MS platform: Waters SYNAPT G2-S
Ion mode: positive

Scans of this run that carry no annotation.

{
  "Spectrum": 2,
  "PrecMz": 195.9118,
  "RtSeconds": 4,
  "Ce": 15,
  "data": [[113.937, 25], [120.942, 59], [120.954, 100], [121.953, 15], [125.037, 17], [136.933, 12], [138.890, 12], [138.951, 42], [138.966, 32], [139.965, 28], [156.960, 17], [174.993, 17], [183.232, 12], [183.929, 17]]
}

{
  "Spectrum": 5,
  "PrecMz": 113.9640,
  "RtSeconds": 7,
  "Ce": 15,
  "data": [[113.478, 100]]
}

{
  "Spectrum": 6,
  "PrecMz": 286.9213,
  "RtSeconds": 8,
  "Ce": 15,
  "data": [[112.921, 12], [123.961, 7], [149.995, 15], [192.868, 8], [194.020, 8], [198.826, 6], [209.873, 100], [210.871, 13], [210.878, 30], [211.868, 23], [227.884, 33], [227.891, 13], [233.028, 7], [250.903, 10]]
}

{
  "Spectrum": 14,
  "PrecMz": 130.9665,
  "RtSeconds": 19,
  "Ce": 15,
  "data": [[115.697, 100], [118.929, 72], [120.142, 80]]
}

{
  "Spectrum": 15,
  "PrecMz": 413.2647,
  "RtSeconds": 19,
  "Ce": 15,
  "data": [[144.097, 51], [188.932, 34], [201.812, 67], [248.825, 72], [249.835, 100], [253.096, 44], [280.337, 40], [311.842, 79], [312.100, 32], [313.852, 33], [316.284, 41], [365.051, 70], [378.129, 45], [410.351, 41]]
}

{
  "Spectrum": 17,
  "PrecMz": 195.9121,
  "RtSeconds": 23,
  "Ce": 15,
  "data": [[117.934, 50], [118.920, 100], [120.951, 95], [122.969, 50], [135.903, 43], [136.931, 60], [138.963, 70], [154.072, 80], [156.973, 35]]
}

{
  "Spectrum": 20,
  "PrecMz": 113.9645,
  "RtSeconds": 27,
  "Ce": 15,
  "data": [[107.882, 100]]
}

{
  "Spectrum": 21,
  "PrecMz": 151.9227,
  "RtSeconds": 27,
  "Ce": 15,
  "data": [[113.656, 100]]
}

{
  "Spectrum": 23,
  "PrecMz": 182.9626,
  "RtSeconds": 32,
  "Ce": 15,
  "data": [[108.961, 17], [111.087, 14], [111.909, 11], [112.973, 15], [116.987, 19], [124.942, 14], [126.090, 14], [126.973, 100], [129.045, 24], [144.948, 11], [147.893, 17], [149.010, 12], [176.219, 17], [179.101, 19]]
}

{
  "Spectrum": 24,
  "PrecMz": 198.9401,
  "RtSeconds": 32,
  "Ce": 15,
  "data": [[108.962, 100], [109.965, 43], [114.958, 17], [120.952, 18], [124.972, 17], [126.973, 46], [140.954, 14], [145.986, 22], [156.965, 16], [158.930, 19], [158.962, 16], [162.104, 25], [181.110, 16], [182.929, 14]]
}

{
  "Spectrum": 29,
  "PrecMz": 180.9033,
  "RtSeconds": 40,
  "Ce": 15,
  "data": [[110.059, 100], [111.060, 58], [123.068, 24], [124.996, 31]]
}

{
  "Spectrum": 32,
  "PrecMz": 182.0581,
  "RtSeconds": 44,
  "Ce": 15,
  "data": [[109.051, 43], [109.075, 75], [120.082, 49], [122.026, 72], [123.080, 39], [136.077, 100], [142.841, 39], [151.065, 36], [182.061, 66]]
}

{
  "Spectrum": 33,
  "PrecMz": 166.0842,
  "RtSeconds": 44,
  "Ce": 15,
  "data": [[107.074, 56], [109.077, 43], [109.080, 29], [109.991, 25], [110.062, 19], [120.045, 99], [122.070, 37], [122.086, 16], [125.070, 70], [125.087, 16], [139.100, 27], [153.062, 19], [153.872, 40], [166.085, 100]]
}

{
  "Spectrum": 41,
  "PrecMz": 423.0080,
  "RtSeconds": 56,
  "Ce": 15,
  "data": [[106.981, 17], [118.924, 8], [124.991, 100], [125.998, 7], [126.971, 11], [143.004, 8], [150.971, 21], [163.012, 7], [168.982, 25], [186.995, 8], [229.929, 7], [230.981, 8], [249.870, 11], [362.393, 7]]
}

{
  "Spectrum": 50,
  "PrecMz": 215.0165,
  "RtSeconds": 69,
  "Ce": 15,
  "data": [[106.064, 29], [110.035, 48], [116.053, 27], [118.922, 52], [119.069, 34], [121.050, 51], [129.091, 35], [136.932, 100], [138.055, 34], [148.188, 29], [152.978, 39], [177.022, 24], [203.021, 33], [203.027, 60]]
}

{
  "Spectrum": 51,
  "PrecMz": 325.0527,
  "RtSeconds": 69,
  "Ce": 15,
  "data": [[146.060, 54], [149.012, 100], [150.090, 58], [157.899, 52], [203.078, 39], [205.003, 40], [206.153, 46], [209.870, 52], [217.057, 45], [223.012, 45], [223.019, 45], [231.063, 40], [237.083, 46], [282.985, 38]]
}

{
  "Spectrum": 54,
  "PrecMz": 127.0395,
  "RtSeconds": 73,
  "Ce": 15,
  "data": [[104.117, 31], [107.943, 9], [110.035, 14], [111.980, 12], [127.040, 100]]
}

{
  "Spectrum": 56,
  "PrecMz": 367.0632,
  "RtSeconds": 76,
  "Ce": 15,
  "data": [[122.060, 57], [129.073, 87], [132.081, 46], [148.040, 55], [150.055, 55], [157.084, 80], [160.045, 63], [184.074, 81], [195.083, 46], [206.041, 74], [206.045, 100], [230.084, 85], [239.914, 61], [291.831, 55]]
}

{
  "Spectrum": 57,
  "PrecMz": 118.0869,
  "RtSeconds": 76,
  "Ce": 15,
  "data": [[118.086, 100]]
}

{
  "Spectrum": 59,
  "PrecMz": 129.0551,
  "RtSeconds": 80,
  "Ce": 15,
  "data": [[104.048, 32], [104.059, 65], [114.030, 52], [115.034, 33], [129.053, 100]]
}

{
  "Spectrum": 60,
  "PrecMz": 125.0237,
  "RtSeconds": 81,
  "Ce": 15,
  "data": [[105.912, 88], [110.036, 100]]
}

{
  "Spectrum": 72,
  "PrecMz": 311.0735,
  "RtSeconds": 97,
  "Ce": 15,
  "data": [[122.061, 34], [136.077, 100], [138.089, 38], [143.015, 42], [149.905, 39], [153.067, 27], [163.952, 30], [175.061, 31], [181.130, 30], [195.087, 35], [209.870, 31], [215.129, 27], [235.973, 32], [277.048, 34]]
}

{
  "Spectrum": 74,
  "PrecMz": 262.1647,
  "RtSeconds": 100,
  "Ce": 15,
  "data": [[107.049, 55], [134.060, 94], [136.063, 39], [148.074, 39], [160.077, 100], [163.051, 59], [173.073, 47], [180.102, 50], [190.087, 79], [191.043, 38], [205.977, 37], [208.102, 44], [217.099, 44], [262.164, 55]]
}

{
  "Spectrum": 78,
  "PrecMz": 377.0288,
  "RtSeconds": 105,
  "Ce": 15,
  "data": [[134.063, 11], [137.064, 23], [139.042, 16], [154.100, 13], [164.002, 100], [174.093, 13], [182.011, 13], [202.087, 23], [203.082, 48], [204.065, 12], [207.991, 49], [274.994, 12], [304.797, 14], [314.657, 14]]
}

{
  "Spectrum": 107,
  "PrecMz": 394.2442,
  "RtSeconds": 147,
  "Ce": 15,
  "data": [[110.072, 27], [113.025, 21], [131.084, 21], [136.089, 49], [164.121, 33], [176.117, 29], [182.114, 24], [219.061, 28], [220.094, 29], [220.107, 66], [221.078, 100], [221.111, 27], [235.160, 38], [295.175, 24]]
}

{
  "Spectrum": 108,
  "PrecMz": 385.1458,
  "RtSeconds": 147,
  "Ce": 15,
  "data": [[105.036, 13], [113.060, 16], [121.030, 13], [122.096, 16], [128.070, 23], [199.022, 14], [209.077, 14], [209.113, 100], [209.120, 32], [211.132, 24], [276.079, 14], [277.098, 12], [323.129, 17], [385.143, 80]]
}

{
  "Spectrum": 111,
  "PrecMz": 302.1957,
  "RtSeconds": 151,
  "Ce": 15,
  "data": [[130.067, 45], [142.052, 32], [144.101, 69], [160.073, 56], [167.086, 42], [171.080, 31], [184.105, 38], [191.107, 39], [206.118, 31], [207.091, 43], [217.105, 31], [233.085, 38], [244.026, 33], [302.196, 100]]
}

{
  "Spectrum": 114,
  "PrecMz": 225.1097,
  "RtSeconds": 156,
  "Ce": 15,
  "data": [[116.108, 71], [120.042, 64], [120.123, 95], [121.991, 88], [122.025, 66], [124.007, 81], [128.063, 76], [129.070, 64], [142.942, 71], [145.066, 98], [157.065, 100], [178.075, 78], [179.046, 66], [225.111, 88]]
}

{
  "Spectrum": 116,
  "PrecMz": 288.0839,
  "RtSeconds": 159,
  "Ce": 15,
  "data": [[115.055, 87], [126.035, 70], [129.072, 99], [130.070, 85], [132.081, 73], [142.065, 70], [159.080, 75], [161.062, 93], [164.073, 79], [187.075, 100], [213.068, 83], [229.086, 73], [247.062, 65], [273.993, 70]]
}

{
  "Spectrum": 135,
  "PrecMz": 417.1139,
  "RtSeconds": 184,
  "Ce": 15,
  "data": [[142.076, 57], [161.095, 67], [179.038, 54], [195.086, 90], [202.084, 65], [224.069, 57], [233.050, 96], [238.025, 72], [242.061, 75], [243.102, 54], [245.050, 90], [257.075, 100], [295.005, 58], [372.167, 86]]
}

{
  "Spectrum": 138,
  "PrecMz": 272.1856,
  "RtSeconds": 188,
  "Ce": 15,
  "data": [[116.058, 100], [121.016, 79], [121.065, 61], [129.072, 94], [131.046, 55], [133.088, 62], [145.105, 80], [153.071, 70], [185.049, 65], [186.094, 76], [187.113, 58], [190.979, 58], [212.942, 59], [229.088, 74]]
}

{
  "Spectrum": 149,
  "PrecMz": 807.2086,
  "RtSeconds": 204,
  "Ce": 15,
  "data": [[317.078, 3], [335.089, 7], [397.089, 25], [398.092, 6], [415.100, 100], [416.103, 20], [417.106, 3]]
}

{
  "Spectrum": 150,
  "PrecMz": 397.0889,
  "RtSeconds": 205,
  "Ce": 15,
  "data": [[123.012, 25], [128.064, 33], [133.102, 37], [143.106, 43], [165.066, 27], [171.081, 37], [172.083, 37], [174.024, 25], [179.076, 28], [203.108, 100], [207.054, 25], [316.665, 24], [345.141, 25], [397.090, 39]]
}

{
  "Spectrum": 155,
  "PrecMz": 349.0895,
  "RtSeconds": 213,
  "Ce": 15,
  "data": [[155.085, 64], [156.912, 33], [170.059, 94], [174.021, 37], [175.015, 34], [190.024, 34], [205.019, 100], [214.966, 43], [221.051, 38], [251.094, 38], [257.113, 36], [268.182, 41], [286.191, 40], [291.124, 37]]
}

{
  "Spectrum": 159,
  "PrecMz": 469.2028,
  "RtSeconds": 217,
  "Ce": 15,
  "data": [[169.051, 24], [171.079, 43], [212.041, 30], [293.102, 21], [293.143, 29], [293.169, 36], [293.176, 62], [294.174, 23], [295.187, 100], [296.192, 22], [371.039, 27], [417.294, 25], [453.207, 30], [453.215, 20]]
}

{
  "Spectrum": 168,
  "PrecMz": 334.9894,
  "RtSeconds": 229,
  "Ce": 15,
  "data": [[105.073, 50], [143.085, 58], [157.090, 51], [163.007, 46], [177.020, 86], [188.108, 53], [195.007, 51], [197.999, 100], [211.007, 63], [213.052, 51], [235.005, 47], [251.046, 64], [302.065, 62], [323.114, 82]]
}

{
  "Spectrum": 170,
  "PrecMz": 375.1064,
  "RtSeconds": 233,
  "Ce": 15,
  "data": [[128.064, 5], [129.072, 5], [143.086, 9], [153.070, 15], [171.081, 100], [172.085, 21], [194.083, 5], [198.002, 4], [209.028, 6], [211.112, 4], [227.038, 17], [260.051, 5], [271.031, 4], [334.989, 6]]
}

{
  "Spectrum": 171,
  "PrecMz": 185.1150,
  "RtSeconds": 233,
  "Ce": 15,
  "data": [[101.958, 58], [103.056, 100], [122.957, 94], [131.087, 48], [139.053, 55], [142.164, 71], [144.998, 61], [152.062, 90], [170.072, 90]]
}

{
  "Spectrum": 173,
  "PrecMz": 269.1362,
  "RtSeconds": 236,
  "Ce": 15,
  "data": [[109.968, 61], [117.070, 80], [117.958, 62], [130.068, 64], [141.071, 60], [149.909, 56], [162.869, 56], [168.082, 98], [182.068, 62], [184.940, 81], [208.075, 59], [209.050, 100], [215.036, 95], [227.058, 67]]
}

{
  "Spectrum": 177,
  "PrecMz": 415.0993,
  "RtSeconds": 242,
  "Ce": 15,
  "data": [[153.026, 25], [180.103, 21], [185.109, 19], [190.831, 16], [191.036, 21], [209.046, 46], [214.998, 23], [215.116, 16], [219.011, 16], [243.097, 23], [271.027, 16], [289.040, 18], [397.086, 30], [415.096, 100]]
}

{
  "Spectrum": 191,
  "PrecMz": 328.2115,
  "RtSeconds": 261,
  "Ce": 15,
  "data": [[107.085, 27], [127.083, 23], [141.071, 14], [144.102, 15], [209.870, 62], [209.875, 100], [210.868, 16], [210.874, 14], [210.880, 18], [211.872, 18], [227.885, 29], [249.832, 18], [285.167, 18], [328.209, 28]]
}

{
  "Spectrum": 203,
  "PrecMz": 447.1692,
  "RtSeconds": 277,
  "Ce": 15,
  "data": [[139.098, 57], [178.931, 45], [216.028, 64], [270.015, 50], [271.030, 75], [288.039, 48], [293.120, 64], [311.134, 47], [314.025, 48], [323.129, 100], [341.141, 77], [343.158, 45], [353.097, 53], [387.145, 49]]
}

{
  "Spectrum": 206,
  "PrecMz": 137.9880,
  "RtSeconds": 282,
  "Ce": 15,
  "data": [[110.987, 59], [113.040, 100], [114.044, 61]]
}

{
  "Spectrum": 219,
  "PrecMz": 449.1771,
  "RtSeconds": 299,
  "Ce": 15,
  "data": [[122.097, 39], [143.049, 47], [147.046, 30], [176.089, 36], [194.060, 34], [211.041, 39], [229.088, 29], [274.146, 100], [282.999, 33], [289.089, 35], [326.807, 33], [407.353, 41], [432.322, 31], [449.181, 98]]
}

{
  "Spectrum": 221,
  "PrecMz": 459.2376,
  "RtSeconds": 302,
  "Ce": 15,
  "data": [[143.952, 60], [168.020, 82], [186.014, 60], [236.087, 100], [255.064, 62], [256.021, 76], [257.155, 83], [272.163, 57], [278.002, 72], [283.060, 90], [285.138, 65], [286.035, 57], [304.913, 62], [374.799, 57]]
}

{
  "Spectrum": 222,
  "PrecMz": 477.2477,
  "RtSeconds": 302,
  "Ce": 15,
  "data": [[131.085, 67], [153.074, 53], [155.086, 55], [156.041, 53], [219.119, 56], [221.130, 74], [225.126, 100], [235.142, 61], [287.121, 59], [290.894, 54], [309.909, 49], [343.233, 48], [356.180, 65], [371.222, 74]]
}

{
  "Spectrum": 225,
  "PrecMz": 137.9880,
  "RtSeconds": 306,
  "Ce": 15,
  "data": [[100.958, 28], [115.056, 100], [118.919, 33]]
}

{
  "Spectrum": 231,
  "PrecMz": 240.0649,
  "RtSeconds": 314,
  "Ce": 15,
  "data": [[105.069, 40], [112.041, 47], [119.016, 62], [123.076, 37], [145.963, 45], [151.078, 100], [156.065, 40], [165.920, 73], [168.090, 48], [178.008, 35], [178.075, 35], [190.914, 55], [201.999, 48], [225.070, 78]]
}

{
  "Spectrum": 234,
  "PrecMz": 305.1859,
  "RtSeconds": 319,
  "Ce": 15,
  "data": [[119.089, 11], [120.082, 24], [124.075, 19], [131.964, 11], [167.032, 10], [170.100, 11], [180.102, 100], [201.149, 11], [209.872, 38], [211.870, 11], [227.887, 11], [241.069, 10], [245.164, 16], [259.122, 10]]
}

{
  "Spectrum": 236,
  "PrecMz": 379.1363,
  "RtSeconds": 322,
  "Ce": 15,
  "data": [[129.992, 24], [227.068, 25], [231.103, 28], [238.167, 27], [243.839, 24], [244.814, 25], [251.213, 27], [275.830, 30], [278.883, 27], [298.805, 26], [321.046, 24], [365.110, 26], [365.930, 27], [379.133, 100]]
}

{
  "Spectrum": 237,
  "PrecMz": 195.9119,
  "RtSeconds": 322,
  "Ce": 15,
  "data": [[108.082, 47], [113.964, 37], [116.968, 33], [120.954, 75], [131.049, 42], [131.907, 44], [137.087, 54], [138.951, 46], [138.965, 81], [140.917, 100], [146.938, 61], [149.909, 42], [165.067, 49], [182.069, 37]]
}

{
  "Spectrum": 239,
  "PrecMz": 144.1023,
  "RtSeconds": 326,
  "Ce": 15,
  "data": [[104.008, 77], [106.855, 97], [144.100, 100]]
}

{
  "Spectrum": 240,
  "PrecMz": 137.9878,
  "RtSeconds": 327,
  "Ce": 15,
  "data": [[115.057, 100]]
}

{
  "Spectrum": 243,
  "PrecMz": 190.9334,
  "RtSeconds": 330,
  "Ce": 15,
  "data": [[104.959, 61], [107.050, 59], [107.086, 66], [128.064, 42], [130.966, 42], [131.089, 95], [132.904, 47], [135.042, 100], [135.047, 47], [139.009, 43], [168.995, 38], [179.061, 40], [187.993, 38]]
}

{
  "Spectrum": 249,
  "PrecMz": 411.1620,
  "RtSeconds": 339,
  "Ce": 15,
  "data": [[105.071, 64], [148.153, 35], [179.057, 32], [179.974, 34], [183.066, 30], [214.167, 35], [235.128, 87], [235.135, 100], [258.965, 35], [295.032, 50], [315.147, 30], [325.258, 30], [377.150, 41], [388.189, 29]]
}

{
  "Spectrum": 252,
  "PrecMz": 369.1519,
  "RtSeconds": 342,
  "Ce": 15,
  "data": [[133.103, 37], [175.119, 22], [176.963, 50], [193.120, 51], [193.126, 20], [219.092, 21], [224.106, 21], [246.972, 28], [251.849, 27], [260.038, 55], [263.056, 45], [290.324, 20], [331.086, 28], [369.151, 100]]
}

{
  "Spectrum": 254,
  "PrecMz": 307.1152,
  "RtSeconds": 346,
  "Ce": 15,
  "data": [[124.088, 16], [147.083, 15], [161.093, 9], [163.007, 12], [166.084, 9], [181.107, 9], [207.879, 11], [208.900, 11], [209.873, 100], [210.883, 18], [226.751, 12], [227.885, 20], [250.897, 14], [250.903, 36]]
}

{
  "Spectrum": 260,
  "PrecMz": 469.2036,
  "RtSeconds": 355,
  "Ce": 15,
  "data": [[124.076, 6], [166.088, 14], [180.101, 7], [240.047, 4], [245.126, 5], [271.143, 11], [285.160, 8], [293.172, 30], [294.180, 5], [295.186, 5], [344.169, 9], [345.181, 100], [346.183, 21], [379.124, 5]]
}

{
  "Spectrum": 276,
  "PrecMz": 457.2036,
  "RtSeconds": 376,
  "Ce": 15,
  "data": [[197.135, 6], [223.169, 5], [235.067, 6], [254.087, 8], [281.172, 100], [282.175, 24], [283.105, 6], [285.161, 6], [319.059, 6], [337.144, 5], [369.214, 7], [373.166, 10], [434.457, 5], [457.202, 18]]
}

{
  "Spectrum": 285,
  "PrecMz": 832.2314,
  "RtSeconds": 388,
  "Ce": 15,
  "data": [[185.097, 3], [199.021, 3], [250.075, 3], [253.084, 68], [429.115, 100]]
}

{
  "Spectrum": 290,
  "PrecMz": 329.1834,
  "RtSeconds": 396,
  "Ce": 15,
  "data": [[107.086, 24], [115.056, 19], [141.071, 21], [153.069, 17], [197.026, 22], [210.059, 17], [211.871, 18], [223.041, 24], [245.082, 17], [249.184, 21], [271.059, 21], [286.188, 20], [316.143, 20], [329.185, 100]]
}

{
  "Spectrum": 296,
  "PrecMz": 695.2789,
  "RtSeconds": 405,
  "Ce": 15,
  "data": [[348.158, 4], [376.154, 3], [394.164, 56], [395.166, 11], [436.174, 16], [519.245, 5], [570.195, 100], [571.199, 35], [572.201, 9], [695.279, 21]]
}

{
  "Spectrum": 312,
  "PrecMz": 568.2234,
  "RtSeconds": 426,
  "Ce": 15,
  "data": [[162.115, 54], [180.102, 57], [181.101, 51], [245.049, 47], [304.135, 51], [391.244, 70], [392.270, 54], [395.207, 58], [408.256, 49], [409.070, 51], [436.131, 83], [470.255, 100], [530.159, 49], [540.800, 70]]
}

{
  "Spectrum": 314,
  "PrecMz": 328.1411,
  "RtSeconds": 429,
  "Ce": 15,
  "data": [[200.086, 32], [201.091, 56], [202.098, 30], [208.100, 81], [209.105, 23], [215.106, 43], [217.105, 23], [227.108, 25], [229.107, 33], [238.110, 100], [245.118, 24], [259.114, 42], [268.119, 27], [298.129, 31]]
}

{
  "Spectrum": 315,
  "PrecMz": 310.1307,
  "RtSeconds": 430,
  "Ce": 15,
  "data": [[111.985, 26], [117.074, 34], [145.077, 26], [172.096, 30], [209.874, 90], [210.820, 22], [212.879, 23], [228.110, 31], [250.897, 31], [269.048, 25], [279.007, 23], [281.143, 26], [295.133, 24], [306.031, 100]]
}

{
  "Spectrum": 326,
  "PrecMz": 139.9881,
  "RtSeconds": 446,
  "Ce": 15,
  "data": [[115.254, 100]]
}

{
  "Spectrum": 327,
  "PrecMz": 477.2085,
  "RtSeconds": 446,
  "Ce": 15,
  "data": [[119.086, 54], [121.103, 78], [182.103, 72], [202.053, 52], [267.207, 58], [301.173, 66], [345.295, 51], [351.032, 45], [359.191, 51], [380.385, 86], [409.018, 100], [409.268, 63], [438.697, 54], [456.171, 74]]
}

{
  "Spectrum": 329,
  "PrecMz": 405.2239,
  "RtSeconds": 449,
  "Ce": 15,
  "data": [[123.082, 26], [161.098, 18], [199.945, 39], [213.165, 30], [233.123, 20], [241.015, 24], [273.991, 27], [296.313, 20], [306.791, 53], [310.323, 25], [324.137, 30], [374.215, 46], [387.220, 100], [405.225, 97]]
}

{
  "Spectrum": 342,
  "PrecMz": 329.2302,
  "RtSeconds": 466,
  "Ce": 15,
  "data": [[122.071, 25], [131.087, 34], [145.044, 33], [157.826, 25], [209.085, 33], [229.071, 28], [249.143, 31], [270.124, 45], [283.149, 24], [291.128, 21], [298.133, 69], [310.782, 21], [311.236, 44], [329.233, 100]]
}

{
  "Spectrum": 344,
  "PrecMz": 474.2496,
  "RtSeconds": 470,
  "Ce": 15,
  "data": [[124.154, 76], [199.135, 69], [232.870, 44], [240.189, 100], [278.840, 44], [282.057, 41], [311.205, 74], [311.227, 48], [322.828, 44], [328.905, 48], [347.866, 41], [348.975, 48], [371.186, 50], [389.882, 50]]
}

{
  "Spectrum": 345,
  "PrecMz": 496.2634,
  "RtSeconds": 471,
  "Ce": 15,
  "data": [[144.083, 3], [154.965, 3], [184.885, 3], [247.000, 3], [259.112, 4], [275.134, 3], [281.147, 5], [315.175, 4], [315.181, 3], [331.172, 3], [335.019, 5], [436.303, 3], [477.328, 5], [496.264, 100]]
}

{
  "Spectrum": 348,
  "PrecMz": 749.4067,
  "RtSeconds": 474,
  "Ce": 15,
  "data": [[100.972, 64], [182.902, 51], [265.774, 62], [304.011, 56], [346.998, 60], [487.115, 79], [515.792, 62], [582.803, 53], [626.684, 75], [635.532, 68], [663.776, 66], [710.227, 53], [729.094, 85], [749.407, 100]]
}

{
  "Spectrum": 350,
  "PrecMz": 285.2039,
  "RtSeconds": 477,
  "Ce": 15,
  "data": [[103.041, 30], [123.082, 76], [129.042, 30], [145.101, 60], [146.073, 52], [171.100, 62], [185.880, 32], [187.041, 36], [199.016, 48], [226.216, 32], [270.067, 44], [270.768, 98], [276.310, 32], [285.201, 100]]
}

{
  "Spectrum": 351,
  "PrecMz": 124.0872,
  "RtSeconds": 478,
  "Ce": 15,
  "data": [[124.086, 100]]
}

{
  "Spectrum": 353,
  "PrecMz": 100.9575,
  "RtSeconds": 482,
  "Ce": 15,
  "data": [[100.269, 100]]
}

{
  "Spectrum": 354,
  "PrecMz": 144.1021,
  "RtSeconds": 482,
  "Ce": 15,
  "data": [[102.954, 92], [111.064, 100], [115.024, 100]]
}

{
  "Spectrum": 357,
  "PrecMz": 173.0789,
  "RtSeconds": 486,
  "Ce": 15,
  "data": [[115.051, 52], [116.064, 74], [127.053, 100], [132.084, 48], [135.046, 48], [159.079, 52]]
}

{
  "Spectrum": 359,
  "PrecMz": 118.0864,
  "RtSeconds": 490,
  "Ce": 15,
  "data": [[102.044, 100], [107.191, 45], [116.119, 52], [118.088, 74]]
}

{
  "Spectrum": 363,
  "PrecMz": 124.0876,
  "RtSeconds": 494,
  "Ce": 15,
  "data": [[124.088, 100]]
}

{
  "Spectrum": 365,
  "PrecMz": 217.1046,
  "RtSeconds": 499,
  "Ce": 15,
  "data": [[106.066, 86], [115.056, 47], [117.054, 39], [134.098, 58], [190.100, 39], [201.122, 100]]
}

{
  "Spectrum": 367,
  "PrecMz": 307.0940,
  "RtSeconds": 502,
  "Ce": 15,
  "data": [[105.075, 86], [137.133, 86], [149.025, 100], [170.152, 69], [174.096, 53], [199.079, 94], [239.053, 53], [241.069, 64], [242.967, 81], [258.981, 56], [264.037, 86], [268.253, 56], [276.978, 53], [300.219, 89]]
}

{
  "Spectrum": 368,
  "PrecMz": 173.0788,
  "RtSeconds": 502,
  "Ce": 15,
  "data": [[120.066, 100], [120.239, 75], [144.067, 50]]
}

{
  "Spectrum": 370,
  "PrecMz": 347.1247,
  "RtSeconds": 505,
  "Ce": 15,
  "data": [[176.109, 56], [177.121, 72], [195.932, 44], [204.183, 49], [210.947, 49], [239.099, 49], [261.202, 62], [262.941, 46], [277.808, 56], [296.354, 49], [313.213, 46], [316.717, 56], [331.113, 100], [347.127, 54]]
}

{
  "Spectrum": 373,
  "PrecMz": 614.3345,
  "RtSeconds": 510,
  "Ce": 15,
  "data": [[197.808, 10], [282.733, 7], [292.828, 10], [295.942, 11], [344.869, 8], [350.130, 12], [410.468, 9], [461.536, 8], [502.695, 8], [535.931, 8], [563.338, 9], [568.986, 9], [611.323, 8], [614.332, 100]]
}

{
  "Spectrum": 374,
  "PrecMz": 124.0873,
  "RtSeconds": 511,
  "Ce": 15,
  "data": [[123.092, 100]]
}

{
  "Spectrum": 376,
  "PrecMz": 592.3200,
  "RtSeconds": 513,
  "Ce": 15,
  "data": [[180.102, 3], [184.889, 2], [299.139, 3], [322.938, 2], [362.015, 2], [365.009, 2], [383.432, 2], [384.182, 2], [422.071, 3], [466.254, 2], [479.108, 3], [571.870, 2], [572.326, 3], [592.320, 100]]
}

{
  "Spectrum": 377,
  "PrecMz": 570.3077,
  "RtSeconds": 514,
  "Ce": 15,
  "data": [[244.885, 2], [297.281, 2], [309.165, 2], [311.292, 3], [320.234, 2], [345.904, 2], [352.812, 2], [353.871, 2], [400.795, 2], [454.473, 3], [480.935, 3], [488.020, 3], [562.301, 2], [570.308, 100]]
}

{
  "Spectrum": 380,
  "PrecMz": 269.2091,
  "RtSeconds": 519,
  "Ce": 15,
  "data": [[124.086, 66], [147.078, 46], [157.103, 100], [171.081, 46], [185.110, 54], [190.804, 66], [190.907, 80], [242.167, 78]]
}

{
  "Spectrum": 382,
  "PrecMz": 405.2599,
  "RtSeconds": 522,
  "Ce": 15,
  "data": [[164.080, 58], [215.040, 25], [221.067, 30], [294.852, 40], [336.182, 36], [337.088, 36], [343.820, 31], [344.074, 45], [359.653, 32], [361.192, 25], [368.189, 27], [389.301, 25], [391.198, 38], [405.260, 100]]
}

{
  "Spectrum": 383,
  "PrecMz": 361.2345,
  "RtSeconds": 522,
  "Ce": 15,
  "data": [[124.973, 57], [200.140, 43], [219.191, 64], [226.799, 60], [233.053, 75], [255.249, 58], [301.883, 43], [303.280, 55], [304.857, 100], [322.867, 85], [342.854, 57], [345.847, 51], [351.969, 60], [361.234, 94]]
}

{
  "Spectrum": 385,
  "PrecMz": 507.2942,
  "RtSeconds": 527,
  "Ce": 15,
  "data": [[118.995, 66], [218.996, 58], [284.923, 100], [306.853, 56], [331.672, 56], [343.753, 80], [352.315, 56], [353.287, 64], [400.192, 67], [423.304, 62], [424.784, 60], [425.036, 64], [443.191, 64], [472.925, 51]]
}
